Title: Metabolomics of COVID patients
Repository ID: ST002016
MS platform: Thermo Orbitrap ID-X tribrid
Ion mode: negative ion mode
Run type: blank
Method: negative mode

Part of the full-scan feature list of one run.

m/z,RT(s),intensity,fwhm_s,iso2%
112.9833,874,2.3e6,2,-
116.9260,876,2.5e6,3,-
221.9421,877,1.0e6,4,-
112.9834,878,1.9e6,2,-
99.9237,880,1.6e6,8,-
221.9419,880,1.2e6,14,-
116.9260,881,3.6e6,6,-
100.9315,882,1.3e6,2,-
116.9261,883,3.4e6,5,-
99.9238,884,1.2e6,2,-
112.9833,884,1.9e6,4,-
100.9315,884,1.2e6,11,-
99.9237,886,1.2e6,10,-
116.9261,887,3.1e6,2,-
112.9832,890,1.5e6,2,-
116.9260,890,2.8e6,5,-
116.9262,892,2.4e6,3,-
116.9260,893,2.5e6,6,-
112.9832,893,1.4e6,5,-
112.9833,897,1.3e6,3,-
